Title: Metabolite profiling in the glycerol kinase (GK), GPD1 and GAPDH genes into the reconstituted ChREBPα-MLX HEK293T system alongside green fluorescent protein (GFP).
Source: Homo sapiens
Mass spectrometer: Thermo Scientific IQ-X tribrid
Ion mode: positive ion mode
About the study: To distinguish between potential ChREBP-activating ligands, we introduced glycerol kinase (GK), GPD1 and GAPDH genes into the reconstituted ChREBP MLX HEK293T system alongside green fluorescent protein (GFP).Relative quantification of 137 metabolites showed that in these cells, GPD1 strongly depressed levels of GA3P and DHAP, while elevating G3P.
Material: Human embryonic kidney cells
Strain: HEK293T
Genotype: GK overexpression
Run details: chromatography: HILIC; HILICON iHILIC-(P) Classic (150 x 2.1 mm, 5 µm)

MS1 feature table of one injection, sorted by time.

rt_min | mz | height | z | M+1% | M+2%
3.88 | 208.064 | 1.9e5 | - | - | -
3.88 | 102.055 | 1.3e5 | - | - | -
3.88 | 384.118 | 1.2e5 | - | - | -
3.88 | 328.151 | 1.2e5 | - | - | -
3.88 | 205.119 | 1.2e5 | - | - | -
3.88 | 306.149 | 1.1e5 | - | - | -
3.88 | 196.058 | 1.1e5 | - | - | -
3.88 | 290.143 | 1.1e5 | - | - | -
3.88 | 87.044 | 9.2e4 | - | - | -
3.88 | 212.032 | 8.7e4 | - | - | -
3.88 | 368.144 | 8.0e4 | - | - | -
3.88 | 727.388 | 7.6e4 | 1 | 29 | -
3.88 | 276.145 | 6.6e4 | - | - | -
3.88 | 284.161 | 6.3e4 | - | - | -
3.88 | 227.044 | 5.2e4 | - | - | -
3.88 | 222.079 | 4.7e4 | - | - | -
3.88 | 212.103 | 4.3e4 | - | - | -
3.88 | 394.353 | 4.1e4 | - | - | -
3.88 | 189.088 | 4.1e4 | - | - | -
3.88 | 286.129 | 3.7e4 | - | - | -
3.90 | 201.053 | 5.1e5 | - | - | -
3.90 | 142.063 | 4.1e5 | - | - | -
3.90 | 148.061 | 3.8e5 | - | - | -
3.90 | 301.176 | 3.4e5 | - | - | -
3.90 | 631.805 | 3.4e5 | - | - | -
3.90 | 246.145 | 2.9e5 | - | - | -
3.90 | 310.129 | 2.6e5 | - | - | -
3.90 | 157.061 | 2.0e5 | - | - | -
3.90 | 276.127 | 1.4e5 | - | - | -
3.90 | 373.209 | 1.0e5 | - | - | -
3.90 | 206.049 | 7.6e4 | - | - | -
3.90 | 185.092 | 7.4e4 | - | - | -
3.90 | 159.077 | 6.9e4 | - | - | -
3.90 | 96.068 | 6.7e4 | - | - | -
3.90 | 253.119 | 5.8e4 | - | - | -
3.90 | 443.214 | 4.5e4 | - | - | -
3.90 | 273.091 | 3.7e4 | - | - | -
3.93 | 164.038 | 6.4e5 | - | - | -
3.93 | 146.027 | 4.3e5 | - | - | -
3.93 | 727.837 | 2.6e5 | - | - | -
3.93 | 713.373 | 8.2e4 | - | - | -
3.93 | 175.108 | 7.8e4 | - | - | -
3.93 | 275.160 | 7.7e4 | - | - | -
3.93 | 100.022 | 7.3e4 | - | - | -
3.93 | 106.050 | 4.7e4 | - | - | -
3.93 | 241.080 | 4.6e4 | - | - | -
3.93 | 231.225 | 4.5e4 | - | - | -
3.93 | 347.139 | 4.2e4 | - | - | -
3.95 | 371.168 | 5.8e5 | 1 | 18 | -
3.95 | 102.128 | 2.6e5 | - | - | -
3.95 | 232.176 | 1.4e5 | - | - | -
3.95 | 422.214 | 1.2e5 | 1 | 21 | -
3.95 | 137.059 | 1.1e5 | - | - | -
3.95 | 130.050 | 1.0e5 | - | - | -
3.95 | 219.098 | 9.0e4 | - | - | -
3.95 | 257.054 | 7.8e4 | - | - | -
3.95 | 199.145 | 7.7e4 | - | - | -
3.95 | 231.098 | 5.3e4 | - | - | -
3.95 | 232.188 | 4.8e4 | - | - | -
3.95 | 174.084 | 3.7e4 | - | - | -
3.95 | 382.173 | 3.6e4 | - | - | -
3.98 | 115.063 | 5.0e5 | - | - | -
3.98 | 201.087 | 1.2e5 | - | - | -
3.98 | 269.125 | 1.1e5 | - | - | -
3.98 | 366.096 | 9.5e4 | - | - | -
3.98 | 182.081 | 8.7e4 | - | - | -
3.98 | 72.081 | 7.7e4 | - | - | -
3.98 | 232.129 | 7.3e4 | - | - | -
3.98 | 350.122 | 6.4e4 | - | - | -
3.98 | 214.065 | 5.1e4 | - | - | -
3.98 | 208.097 | 3.5e4 | - | - | -
4.00 | 114.068 | 5.6e5 | 1 | 7 | 7
4.00 | 114.071 | 3.7e5 | 1 | 11 | 11
4.00 | 152.022 | 2.1e5 | - | - | -
4.00 | 228.122 | 1.2e5 | - | - | -
4.00 | 86.071 | 1.2e5 | - | - | -
4.00 | 136.048 | 1.2e5 | - | - | -
4.00 | 114.074 | 1.1e5 | - | - | -
4.03 | 114.070 | 4.8e5 | 1 | 8 | 8
4.03 | 114.072 | 1.4e5 | - | - | -
4.03 | 114.060 | 1.0e5 | - | - | -
4.03 | 268.118 | 5.1e4 | - | - | -
4.05 | 115.087 | 1.1e5 | - | - | -
4.05 | 325.155 | 1.1e5 | - | - | -
4.05 | 214.144 | 6.5e4 | - | - | -
4.05 | 284.332 | 4.7e4 | - | - | -
4.05 | 114.076 | 4.6e4 | - | - | -
4.08 | 207.124 | 1.4e5 | 1 | 11 | -
4.08 | 366.153 | 1.2e5 | - | - | -
4.08 | 355.173 | 1.1e5 | - | - | -
4.08 | 279.132 | 1.0e5 | - | - | -
4.11 | 126.066 | 3.4e5 | - | - | -
4.11 | 186.076 | 2.4e5 | - | - | -
4.11 | 242.114 | 1.3e5 | - | - | -
4.11 | 250.129 | 8.4e4 | - | - | -
4.11 | 260.124 | 8.3e4 | - | - | -
4.11 | 206.103 | 5.5e4 | - | - | -
4.11 | 176.128 | 4.8e4 | - | - | -
4.11 | 140.071 | 3.6e4 | - | - | -
4.13 | 158.081 | 6.3e5 | 1 | 8 | -
4.13 | 342.170 | 2.4e5 | 1 | 14 | -
4.13 | 274.165 | 1.7e5 | 1 | 15 | -
4.13 | 210.076 | 6.9e4 | - | - | -
4.13 | 566.239 | 5.0e4 | - | - | -
4.16 | 201.124 | 4.4e5 | 1 | 10 | -
4.16 | 737.286 | 4.4e5 | 1 | 32 | 19
4.16 | 241.111 | 4.3e5 | - | - | -
4.16 | 715.304 | 4.3e5 | 1 | 35 | 19
4.16 | 239.092 | 3.6e5 | - | - | -
4.16 | 753.260 | 3.3e5 | 1 | 35 | 24
4.16 | 239.118 | 2.3e5 | 1 | 14 | -
4.16 | 242.105 | 2.1e5 | - | - | -
4.16 | 975.384 | 1.8e5 | 1 | 43 | 34
4.16 | 237.091 | 1.4e5 | - | - | -
4.16 | 409.212 | 1.1e5 | - | - | -
4.16 | 991.358 | 7.9e4 | - | - | -
4.16 | 239.084 | 7.4e4 | - | - | -
4.16 | 234.134 | 5.1e4 | - | - | -
4.16 | 475.190 | 4.2e4 | - | - | -
4.16 | 280.097 | 3.5e4 | - | - | -
4.16 | 432.184 | 3.5e4 | - | - | -
4.18 | 499.187 | 6.1e5 | 1 | 21 | 8
4.18 | 162.113 | 1.7e5 | - | - | -
4.18 | 239.125 | 1.6e5 | - | - | -
4.18 | 953.403 | 1.0e5 | 1 | 38 | -
4.18 | 404.172 | 9.3e4 | - | - | -
4.18 | 297.160 | 8.4e4 | - | - | -
4.18 | 157.134 | 6.8e4 | - | - | -
4.18 | 188.176 | 6.7e4 | - | - | -
4.18 | 195.113 | 6.4e4 | - | - | -
4.18 | 129.102 | 5.0e4 | - | - | -
4.18 | 119.300 | 3.9e4 | - | - | -
4.21 | 450.195 | 3.1e5 | 1 | 19 | 10
4.21 | 192.069 | 2.9e5 | - | - | -
4.21 | 131.118 | 1.2e5 | - | - | -
4.21 | 227.114 | 1.1e5 | - | - | -
4.21 | 170.093 | 6.3e4 | - | - | -
4.21 | 291.049 | 5.2e4 | - | - | -
4.21 | 219.080 | 5.2e4 | - | - | -
4.21 | 335.161 | 4.4e4 | - | - | -
4.21 | 408.199 | 4.1e4 | - | - | -
4.21 | 228.116 | 3.7e4 | - | - | -
4.23 | 275.106 | 3.5e5 | 1 | 10 | -
4.23 | 266.056 | 3.3e5 | 1 | 8 | -
4.23 | 120.066 | 2.9e5 | - | - | -
4.23 | 250.051 | 2.6e5 | 1 | 9 | -
4.23 | 250.082 | 2.6e5 | 1 | 11 | -
4.23 | 86.060 | 2.3e5 | - | - | -
4.23 | 226.181 | 1.3e5 | 1 | 15 | -
4.23 | 234.077 | 1.1e5 | - | - | -
4.23 | 132.066 | 9.5e4 | - | - | -
4.23 | 260.186 | 8.8e4 | - | - | -
4.23 | 175.108 | 8.5e4 | - | - | -
4.23 | 167.070 | 5.6e4 | - | - | -
4.23 | 154.086 | 4.8e4 | - | - | -
4.23 | 309.145 | 4.4e4 | - | - | -
4.23 | 232.041 | 4.2e4 | - | - | -
4.23 | 305.171 | 4.0e4 | - | - | -
4.23 | 345.112 | 3.8e4 | - | - | -
4.23 | 179.049 | 3.7e4 | - | - | -
4.23 | 259.093 | 3.5e4 | - | - | -
4.25 | 466.198 | 4.8e5 | 1 | 19 | -
4.25 | 190.108 | 3.8e5 | 1 | 9 | 69
4.25 | 221.092 | 2.0e5 | - | - | -
4.25 | 275.161 | 1.4e5 | - | - | -
4.25 | 330.060 | 1.2e5 | - | - | -
4.25 | 203.082 | 1.0e5 | - | - | -
4.25 | 306.077 | 9.4e4 | - | - | -
4.25 | 568.159 | 6.0e4 | - | - | -
4.25 | 248.150 | 5.7e4 | - | - | -
4.25 | 142.086 | 5.5e4 | - | - | -
4.25 | 314.171 | 4.9e4 | - | - | -
4.25 | 288.156 | 4.5e4 | - | - | -
4.25 | 210.088 | 4.2e4 | - | - | -
4.25 | 133.105 | 4.1e4 | - | - | -
4.25 | 156.102 | 4.0e4 | - | - | -
4.25 | 208.101 | 3.8e4 | - | - | -
4.25 | 182.093 | 3.6e4 | - | - | -
4.25 | 318.167 | 3.5e4 | - | - | -
4.28 | 187.108 | 6.6e5 | 1 | 9 | -
4.28 | 186.088 | 2.4e5 | - | - | -
4.28 | 293.117 | 1.6e5 | - | - | -
4.28 | 176.092 | 7.9e4 | - | - | -
4.28 | 226.108 | 7.7e4 | - | - | -
4.28 | 229.096 | 5.7e4 | - | - | -
4.28 | 533.257 | 4.0e4 | - | - | -
4.30 | 276.181 | 3.3e5 | 1 | 14 | -
4.30 | 152.057 | 2.2e5 | - | - | -
4.30 | 158.109 | 1.6e5 | - | - | -
4.30 | 208.064 | 9.6e4 | - | - | -
4.30 | 268.118 | 8.8e4 | - | - | -
4.30 | 309.091 | 8.3e4 | - | - | -
4.30 | 274.140 | 3.9e4 | - | - | -
4.33 | 274.093 | 2.2e5 | 1 | 11 | -
4.33 | 292.103 | 1.8e5 | 1 | 15 | -
4.33 | 158.125 | 1.8e5 | - | - | -
4.33 | 158.124 | 1.7e5 | - | - | -
4.33 | 158.128 | 8.6e4 | - | - | -
4.33 | 191.103 | 4.3e4 | - | - | -
4.35 | 315.229 | 2.9e5 | 1 | 21 | -
